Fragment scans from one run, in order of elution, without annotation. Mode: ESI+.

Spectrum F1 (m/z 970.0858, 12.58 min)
241.087 6
312.925 6
345.987 6
348.908 6
349.023 27
349.058 100
350.059 42
350.416 6
351.058 10
381.108 6
391.077 6
518.075 6
622.009 13
622.049 9
643.938 8
643.992 49
645.006 10
661.704 6
668.115 5
713.640 6
725.672 6
798.057 6
862.034 6
887.110 6
893.258 6
897.671 6

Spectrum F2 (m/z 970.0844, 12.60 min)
167.046 5
292.113 5
349.057 100
350.061 30
367.076 7
390.087 5
622.029 10
627.549 5
643.840 5
643.959 9
644.014 31
644.977 6
909.604 5

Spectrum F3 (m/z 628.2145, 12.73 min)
149.013 4
240.111 3
301.140 100
301.194 3
302.107 5
302.142 13
349.057 14
350.068 4
508.777 2
530.342 3
544.210 2
592.925 3
622.032 3
625.013 2

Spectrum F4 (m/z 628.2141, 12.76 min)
211.017 2
212.020 2
269.994 2
301.139 100
302.146 16
303.155 4
349.062 14
367.025 2
378.860 2

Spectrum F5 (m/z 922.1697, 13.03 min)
301.032 2
301.141 100
302.144 14
303.140 2
643.986 3
644.025 3

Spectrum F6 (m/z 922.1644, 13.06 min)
301.140 100
302.142 13
303.149 4
644.008 3

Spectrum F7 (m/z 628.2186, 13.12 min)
145.067 4
249.129 4
294.926 4
301.085 6
301.139 100
302.145 23
339.015 4
349.043 8
349.072 11
365.329 4

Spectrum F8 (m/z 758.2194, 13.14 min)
149.041 11
167.055 55
221.084 12
225.044 24
239.094 49
240.094 23
241.096 8
242.090 6
281.052 14
285.002 8
299.060 100
300.027 7
300.062 13
301.054 10
344.978 17
355.067 32
356.064 10
359.026 58
360.027 12
361.028 14
415.006 10
415.041 23
416.028 12
417.031 6
429.081 15
431.088 6
447.104 6
503.052 9

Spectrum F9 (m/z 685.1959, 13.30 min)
167.058 12
225.040 15
226.044 6
235.956 5
239.095 20
240.091 5
285.006 9
287.011 5
299.062 13
300.071 5
301.051 5
342.026 5
354.963 5
355.074 11
359.026 31
360.026 8
361.041 7
419.989 6
429.089 9
431.079 6
560.319 6
621.928 9
622.028 100
623.030 12

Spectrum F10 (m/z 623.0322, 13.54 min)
125.992 5
269.937 4
287.949 5
289.943 10
290.928 4
291.937 4
329.958 4
331.952 13
333.948 6
349.958 4
351.963 8
352.948 4
353.958 6
373.964 5
391.969 4
393.969 24
395.963 5
413.978 16
415.975 16
455.987 19
457.985 7
475.993 22
477.989 38
478.985 6
540.005 100
541.012 13
558.017 31
623.033 98

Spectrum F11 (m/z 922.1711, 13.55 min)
301.056 7
301.139 100
302.067 4
302.145 18
346.858 2
644.011 3

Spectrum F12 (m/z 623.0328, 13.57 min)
125.994 4
269.935 6
274.929 4
289.945 7
290.931 4
311.945 5
329.959 5
331.951 14
333.950 5
351.959 10
352.944 4
353.957 5
373.965 5
393.968 24
395.969 4
411.981 5
413.976 17
415.973 14
455.986 20
457.980 7
475.993 23
477.990 39
478.984 6
540.006 100
541.012 12
558.018 33
559.018 4
623.032 88

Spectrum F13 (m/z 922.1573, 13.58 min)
237.149 2
259.096 2
301.051 3
301.139 100
302.143 18
302.929 2
303.136 3
303.161 4
319.152 3
513.857 2
644.003 5
667.704 2

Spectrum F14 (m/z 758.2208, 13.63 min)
149.045 17
167.057 41
168.055 9
169.055 9
223.062 9
225.046 46
239.095 76
240.088 22
281.047 13
285.012 8
299.063 100
300.063 18
301.055 18
341.016 7
345.967 11
355.029 9
355.071 30
357.069 8
359.026 57
360.029 25
361.020 15
415.038 23
416.037 13
429.076 19
430.073 10
431.088 10
539.973 7
622.028 7

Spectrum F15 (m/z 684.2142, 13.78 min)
119.002 5
149.039 8
167.009 7
167.056 16
168.053 6
222.996 5
223.070 9
225.051 10
239.087 14
241.092 7
284.997 6
299.058 7
355.064 11
356.083 7
359.023 25
360.012 9
361.031 8
393.983 6
429.100 9
430.076 9
454.982 5
539.981 5
540.030 9
558.028 6
622.031 100
623.020 16

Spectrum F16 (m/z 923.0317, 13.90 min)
301.052 3
301.140 100
302.143 25
342.169 2
644.018 6
645.044 2

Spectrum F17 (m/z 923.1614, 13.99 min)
301.079 3
301.141 100
302.144 18
303.128 5
622.023 4
644.009 4

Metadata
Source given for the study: animalia
Acquired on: maXis
Preparation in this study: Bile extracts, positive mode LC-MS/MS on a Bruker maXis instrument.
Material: bile
Method: positive mode LC-MS/MS, maXis
Dataset: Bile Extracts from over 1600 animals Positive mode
